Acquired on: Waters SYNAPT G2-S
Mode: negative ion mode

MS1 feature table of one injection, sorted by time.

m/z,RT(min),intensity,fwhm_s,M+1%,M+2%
373.164,10.05,4.8e2,16,-,-
378.153,10.05,3.0e2,9,-,-
393.104,10.05,2.9e2,19,-,-
457.179,10.05,1.9e2,12,-,-
251.050,10.05,1.8e2,9,-,-
411.241,10.07,8.8e2,13,-,-
521.150,10.07,6.4e2,17,-,-
433.214,10.07,3.5e2,10,-,-
249.222,10.07,2.9e2,12,-,-
491.211,10.07,2.7e2,13,-,-
281.213,10.07,2.6e2,6,-,-
629.129,10.07,2.3e2,12,-,-
593.159,10.07,2.2e2,6,-,-
374.164,10.07,2.0e2,7,-,-
371.187,10.07,1.8e2,10,-,-
381.231,10.07,1.7e2,8,-,-
185.117,10.07,1.7e2,6,-,-
313.238,10.10,6.0e2,9,-,-
562.144,10.10,5.9e2,13,-,-
437.160,10.10,4.6e2,5,-,-
563.141,10.10,3.1e2,11,-,-
308.098,10.10,2.3e2,28,-,-
455.266,10.11,4.5e2,18,-,-
479.185,10.11,3.6e2,10,-,-
159.940,10.11,1.9e2,19,-,-
371.242,10.13,6.5e2,4,-,-
584.230,10.13,3.8e2,19,-,-
465.320,10.15,3.8e2,15,-,-
439.270,10.15,3.3e2,24,-,-
97.932,10.15,2.4e2,24,-,-
527.322,10.15,2.1e2,6,-,-
476.268,10.15,1.6e2,15,-,-
909.564,10.17,3.3e2,20,-,-
499.293,10.17,2.3e2,15,-,-
543.319,10.17,1.9e2,12,-,-
377.236,10.17,1.7e2,12,-,-
272.883,10.18,6.1e2,24,-,-
482.296,10.18,2.5e2,14,-,-
258.844,10.18,2.0e2,10,-,-
432.190,10.18,1.9e2,5,-,-
608.316,10.20,5.9e2,4,-,-
299.249,10.22,8.3e2,7,-,-
315.193,10.22,5.4e2,4,-,-
539.358,10.22,4.2e2,9,-,-
277.145,10.22,3.9e2,7,-,-
483.300,10.22,3.5e2,18,-,-
209.079,10.22,3.4e2,13,-,-
619.422,10.22,2.8e2,16,-,-
323.218,10.22,2.6e2,15,-,-
779.455,10.22,2.3e2,13,-,-
349.240,10.22,2.2e2,29,-,-
398.172,10.22,1.9e2,7,-,-
399.274,10.23,3.0e2,5,-,-
218.852,10.23,2.9e2,32,-,-
436.782,10.23,1.6e2,9,-,-
393.170,10.25,8.4e2,22,-,-
279.231,10.25,5.6e2,9,-,-
465.101,10.25,5.3e2,10,-,-
327.190,10.25,5.2e2,9,-,-
349.242,10.25,3.1e2,13,-,-
297.150,10.25,3.0e2,8,-,-
437.160,10.28,8.3e2,7,-,-
269.212,10.28,5.5e2,9,-,-
908.566,10.28,4.6e2,19,-,-
355.199,10.28,3.5e2,10,-,-
282.123,10.28,3.3e2,14,-,-
569.187,10.28,3.0e2,9,-,-
382.222,10.28,2.8e2,6,-,-
405.191,10.30,4.4e2,11,-,-
433.140,10.30,2.7e2,9,-,-
267.142,10.30,2.7e2,17,-,-
327.180,10.31,8.6e2,26,-,-
521.142,10.31,2.6e2,19,-,-
461.156,10.31,1.8e2,10,-,-
449.212,10.33,7.0e2,8,-,-
423.222,10.33,6.0e2,13,-,-
267.196,10.33,5.1e2,3,-,-
317.210,10.33,4.8e2,11,-,-
279.614,10.33,3.6e2,21,-,-
771.635,10.33,3.2e2,49,-,-
289.618,10.33,2.0e2,10,-,-
608.355,10.35,4.9e2,4,-,-
537.342,10.35,4.0e2,10,-,-
183.012,10.35,3.8e2,28,-,-
464.280,10.35,2.0e2,13,-,-
584.235,10.35,1.9e2,15,-,-
305.176,10.37,4.5e2,5,-,-
339.182,10.37,3.2e2,17,-,-
174.956,10.37,2.5e2,32,-,-
383.144,10.37,1.8e2,11,-,-
614.821,10.37,1.6e2,13,-,-
506.324,10.38,8.2e2,5,33,-
703.404,10.38,5.9e2,14,33,-
309.187,10.38,5.0e2,9,-,-
297.150,10.38,3.0e2,6,-,-
393.299,10.40,3.2e2,6,-,-
335.219,10.40,3.0e2,9,-,-
477.121,10.40,2.5e2,11,-,-
196.025,10.40,2.3e2,50,-,-
319.231,10.40,1.7e2,11,-,-
383.230,10.42,4.0e2,13,-,-
118.933,10.42,3.9e2,9,-,-
425.108,10.42,3.4e2,19,-,-
238.836,10.42,3.4e2,16,-,-
281.627,10.42,3.2e2,11,-,-
235.064,10.42,2.9e2,7,-,-
125.097,10.42,1.7e2,11,-,-
144.924,10.42,1.6e2,17,-,-
339.253,10.43,9.5e2,8,-,-
349.205,10.43,7.4e2,23,36,-
662.464,10.43,5.0e2,11,-,-
843.588,10.43,3.1e2,9,-,-
335.225,10.43,2.4e2,11,-,-
263.132,10.43,2.2e2,12,-,-
452.921,10.43,2.0e2,16,-,-
297.234,10.46,9.0e2,7,-,-
364.215,10.46,6.4e2,8,-,-
499.190,10.46,2.7e2,10,-,-
409.223,10.46,1.9e2,14,-,-
178.050,10.46,1.7e2,23,-,-
267.156,10.48,8.4e2,6,-,-
353.191,10.48,5.5e2,12,-,-
623.448,10.48,3.4e2,7,-,-
567.177,10.48,2.3e2,8,-,-
383.210,10.48,1.6e2,22,-,-
330.237,10.48,1.6e2,9,-,-
449.221,10.50,4.2e2,4,-,-
521.150,10.50,1.9e2,14,-,-
321.241,10.51,9.0e2,5,-,-
375.181,10.51,4.6e2,25,-,-
662.458,10.51,4.1e2,11,-,-
213.014,10.51,2.8e2,34,-,-
384.935,10.51,2.5e2,30,-,-
703.408,10.53,6.0e2,15,41,-
323.187,10.53,5.8e2,22,-,-
277.217,10.53,4.6e2,11,-,-
339.181,10.53,2.4e2,11,-,-
407.241,10.53,1.7e2,7,-,-
171.102,10.55,6.4e2,4,-,-
426.259,10.55,5.6e2,22,-,-
654.299,10.55,2.3e2,11,-,-
277.162,10.55,2.1e2,12,-,-
166.061,10.55,1.8e2,13,-,-
283.227,10.57,3.0e2,12,-,-
137.025,10.57,1.7e2,6,-,-
541.373,10.58,4.0e2,8,-,-
639.444,10.58,3.3e2,21,-,-
447.111,10.58,3.1e2,15,-,-
451.307,10.58,2.7e2,7,-,-
129.977,10.58,1.7e2,6,-,-
306.918,10.58,1.7e2,12,-,-
271.228,10.60,7.0e2,5,-,-
908.564,10.60,6.5e2,22,51,-
391.250,10.60,3.4e2,8,-,-
980.492,10.60,3.1e2,25,68,-
601.359,10.60,3.1e2,21,-,-
940.496,10.60,1.7e2,14,-,-
293.214,10.62,4.9e2,10,-,-
321.243,10.65,9.4e2,11,-,-
269.212,10.65,7.9e2,6,-,-
653.299,10.65,6.1e2,13,32,-
513.308,10.65,5.7e2,15,-,-
200.851,10.65,2.6e2,23,-,-
543.253,10.65,2.4e2,14,-,-
311.260,10.65,2.2e2,6,-,-
704.415,10.65,1.7e2,13,-,-
493.318,10.66,7.6e2,4,-,-
305.203,10.66,3.6e2,7,-,-
317.210,10.66,1.9e2,6,-,-
275.884,10.66,1.8e2,16,-,-
213.187,10.66,1.6e2,11,-,-
453.284,10.68,8.2e2,24,-,-
325.110,10.68,3.6e2,5,-,-
554.347,10.68,3.3e2,4,-,-
300.806,10.68,2.3e2,8,-,-
254.851,10.68,1.7e2,16,-,-
323.218,10.68,1.6e2,9,-,-
159.940,10.70,2.8e2,21,-,-
623.454,10.70,2.6e2,10,-,-
514.313,10.70,1.8e2,14,-,-
547.196,10.70,1.7e2,8,-,-
411.382,10.71,3.3e2,10,-,-
401.206,10.71,2.7e2,7,-,-
705.414,10.71,2.6e2,15,-,-
214.861,10.71,2.2e2,11,-,-
483.297,10.71,1.7e2,11,-,-
341.204,10.73,4.0e2,18,-,-
297.153,10.73,3.4e2,8,-,-
859.689,10.73,2.5e2,22,-,-
368.799,10.73,1.9e2,11,-,-
505.354,10.73,1.7e2,7,-,-
539.357,10.75,5.1e2,9,-,-
470.285,10.75,3.1e2,21,-,-
368.795,10.75,2.4e2,18,-,-
353.227,10.75,2.2e2,25,-,-
242.176,10.75,1.6e2,18,-,-
294.184,10.77,6.8e2,14,-,-
159.893,10.77,4.6e2,11,-,-
218.853,10.77,3.3e2,13,-,-
419.208,10.77,2.9e2,27,-,-
308.098,10.77,2.0e2,19,-,-
305.177,10.77,1.8e2,6,-,-
309.205,10.78,5.2e2,22,-,-
599.319,10.78,1.7e2,22,-,-
371.186,10.80,5.3e2,29,25,-
832.660,10.80,3.7e2,44,-,-
393.262,10.80,3.7e2,14,-,-
557.334,10.80,2.8e2,19,-,-
910.570,10.80,2.0e2,9,-,-
860.690,10.80,1.7e2,6,-,-
309.144,10.83,4.1e2,11,-,-
264.855,10.83,2.4e2,10,-,-
419.204,10.85,2.5e2,6,-,-
703.403,10.85,2.3e2,17,-,-
332.846,10.85,2.2e2,12,-,-
664.416,10.86,9.4e2,5,-,-
397.331,10.86,8.1e2,14,33,-
831.655,10.86,4.7e2,36,-,-
257.212,10.86,3.7e2,8,-,-
323.205,10.86,2.8e2,8,-,-
125.097,10.86,2.5e2,15,-,-
227.201,10.86,2.5e2,25,-,-
279.612,10.86,2.3e2,20,-,-
697.376,10.86,1.6e2,10,-,-
273.882,10.88,2.6e2,12,-,-
619.419,10.88,2.6e2,25,-,-
277.145,10.88,2.2e2,9,-,-
597.435,10.88,2.1e2,15,-,-
409.254,10.90,3.1e2,7,-,-
909.571,10.90,3.0e2,9,-,-
129.975,10.90,2.1e2,24,-,-
982.496,10.90,1.9e2,10,-,-
383.209,10.90,1.8e2,13,-,-
341.002,10.90,1.7e2,14,-,-
481.313,10.90,1.6e2,7,-,-
705.424,10.91,4.3e2,25,-,-
238.912,10.91,2.5e2,7,-,-
845.675,10.93,2.9e2,10,-,-
940.504,10.93,2.7e2,9,75,-
332.844,10.93,2.4e2,17,-,-
697.487,10.95,5.6e2,15,50,-
407.185,10.95,5.5e2,20,-,-
349.205,10.95,2.9e2,20,-,-
498.287,10.95,2.6e2,10,-,-
178.904,10.95,2.3e2,9,-,-
437.160,10.95,2.1e2,5,-,-
568.361,10.97,9.2e2,7,-,-
208.075,10.97,2.6e2,8,-,-
477.323,10.97,2.4e2,24,-,-
267.153,10.97,2.2e2,27,-,-
551.283,10.97,2.1e2,8,-,-
635.414,10.97,1.6e2,8,-,-
214.860,10.98,3.3e2,15,-,-
550.281,10.98,2.8e2,9,-,-
330.235,10.98,2.7e2,22,-,-
479.117,10.98,2.5e2,32,-,-
239.836,10.98,2.3e2,10,-,-
909.568,10.98,1.9e2,20,-,-
607.456,11.01,6.7e2,13,32,-
293.212,11.01,5.6e2,16,-,-
283.110,11.01,4.2e2,12,-,-
465.237,11.01,3.8e2,9,-,-
838.571,11.01,3.6e2,10,-,-
611.241,11.01,3.5e2,9,-,-
305.206,11.01,3.1e2,7,-,-
405.264,11.01,2.4e2,7,-,-
178.050,11.01,2.1e2,8,-,-
463.304,11.01,1.7e2,10,-,-
490.280,11.03,4.5e2,14,-,-
543.251,11.03,3.9e2,13,-,-
838.561,11.03,3.4e2,13,-,-
215.129,11.03,2.6e2,14,-,-
523.363,11.03,1.9e2,8,-,-
679.224,11.03,1.7e2,6,-,-
624.451,11.05,3.3e2,8,-,-
547.196,11.05,2.9e2,13,-,-
308.099,11.05,2.5e2,10,-,-
466.304,11.05,2.5e2,4,-,-
625.462,11.05,2.4e2,10,-,-
543.314,11.05,2.2e2,15,-,-
645.431,11.06,5.7e2,19,47,-
548.295,11.06,3.2e2,4,-,-
541.373,11.06,3.0e2,8,-,-
281.119,11.06,3.0e2,16,-,-
183.012,11.06,2.5e2,30,-,-
437.326,11.08,3.6e2,7,-,-
605.442,11.08,3.5e2,8,-,-
771.641,11.08,2.7e2,6,-,-
723.376,11.08,1.9e2,24,-,-
363.217,11.10,7.1e2,12,-,-
209.118,11.10,3.7e2,19,-,-
409.242,11.10,2.6e2,29,-,-
379.153,11.10,2.2e2,9,-,-
251.048,11.10,1.7e2,11,-,-
475.288,11.11,7.0e2,16,-,-
393.300,11.11,6.8e2,10,-,-
541.266,11.11,4.0e2,15,-,-
527.323,11.11,3.6e2,3,-,-
283.109,11.11,2.8e2,14,-,-
389.197,11.11,1.9e2,29,-,-
274.886,11.13,6.8e2,10,-,-
125.097,11.13,6.7e2,6,-,-
697.479,11.13,2.1e2,9,-,-
238.933,11.13,1.7e2,16,-,-
557.331,11.15,9.1e2,6,-,-
447.310,11.15,6.3e2,6,-,-
135.895,11.15,2.7e2,33,-,-
441.252,11.15,1.9e2,26,-,-
311.256,11.15,1.6e2,9,-,-
906.628,11.15,1.6e2,13,-,-
420.287,11.17,7.5e2,4,-,-
411.220,11.17,4.9e2,11,-,-
463.306,11.17,2.7e2,13,-,-
102.957,11.17,2.7e2,33,-,-
405.065,11.17,2.0e2,24,-,-
227.129,11.17,1.7e2,9,-,-
263.131,11.19,5.1e2,23,-,-
379.282,11.19,4.7e2,6,-,-
409.293,11.19,4.6e2,5,-,-
665.385,11.19,4.3e2,16,-,-
423.230,11.19,3.1e2,21,-,-
706.419,11.19,2.8e2,8,-,-
300.809,11.21,6.6e2,11,-,-
527.327,11.21,3.5e2,17,-,-
605.441,11.21,3.4e2,13,-,-
467.302,11.21,2.8e2,10,-,-
341.205,11.21,2.8e2,14,-,-
235.066,11.21,1.8e2,11,-,-
786.569,11.21,1.7e2,14,-,-
239.090,11.23,4.4e2,9,-,-
280.164,11.23,4.3e2,33,-,-
277.066,11.23,4.0e2,4,-,-
491.315,11.23,3.2e2,19,-,-
316.948,11.23,3.1e2,24,-,-
377.272,11.23,2.8e2,28,-,-
400.738,11.23,2.5e2,10,-,-
225.112,11.23,2.1e2,8,-,-
539.359,11.23,2.0e2,20,-,-
375.179,11.23,2.0e2,24,-,-
306.822,11.23,2.0e2,7,-,-
201.857,11.23,2.0e2,10,-,-
613.199,11.23,1.8e2,21,-,-
677.429,11.23,1.7e2,11,-,-
369.203,11.25,5.9e2,3,-,-
558.334,11.25,3.6e2,17,-,-
740.563,11.25,2.4e2,16,-,-
461.125,11.25,2.3e2,10,-,-
521.347,11.25,2.1e2,7,-,-
485.278,11.25,2.0e2,6,-,-
675.352,11.26,4.4e2,11,-,-
493.335,11.26,4.2e2,16,-,-
254.851,11.26,3.7e2,19,-,-
433.094,11.26,3.0e2,11,-,-
181.001,11.26,2.5e2,9,-,-
572.353,11.26,2.2e2,21,-,-
740.212,11.26,2.0e2,6,-,-
193.086,11.26,1.8e2,20,-,-
677.458,11.26,1.6e2,12,-,-
338.760,11.28,7.4e2,14,-,-
339.252,11.28,6.7e2,13,-,-
509.341,11.28,6.1e2,17,-,-
675.356,11.28,5.5e2,8,-,-
435.312,11.28,4.2e2,5,-,-
491.323,11.28,3.0e2,14,-,-
439.122,11.28,2.8e2,16,-,-
277.166,11.28,2.3e2,10,-,-
431.162,11.30,8.0e2,4,-,-
335.225,11.30,7.3e2,33,27,-
285.160,11.30,6.9e2,4,-,-
397.227,11.30,5.3e2,7,-,-
339.219,11.30,3.9e2,6,-,-
553.373,11.30,3.9e2,16,-,-
341.005,11.30,3.6e2,15,-,-
519.369,11.30,3.0e2,8,-,-
527.360,11.30,2.5e2,10,-,-
643.415,11.30,2.4e2,15,-,-
443.114,11.30,2.4e2,13,-,-
747.369,11.30,2.4e2,9,-,-
981.497,11.30,1.7e2,12,-,-
323.258,11.31,8.1e2,5,-,-
467.336,11.31,4.7e2,7,-,-
267.143,11.31,4.5e2,40,-,-
609.471,11.31,3.5e2,8,-,-
391.247,11.31,3.2e2,15,-,-
431.226,11.31,1.7e2,10,-,-
327.254,11.33,9.1e2,9,-,-
465.303,11.33,7.6e2,26,47,-
425.258,11.33,5.7e2,11,-,-
258.845,11.33,3.1e2,12,-,-
676.359,11.33,3.0e2,9,-,-
340.256,11.33,2.9e2,9,-,-
368.796,11.33,2.9e2,37,-,-
221.085,11.33,2.7e2,36,-,-
541.371,11.33,2.6e2,8,-,-
517.311,11.33,1.8e2,6,-,-
351.252,11.33,1.8e2,13,-,-
214.859,11.35,8.6e2,22,-,-
218.853,11.35,6.2e2,35,-,-
378.753,11.35,3.8e2,22,-,-
353.215,11.35,3.4e2,17,-,-
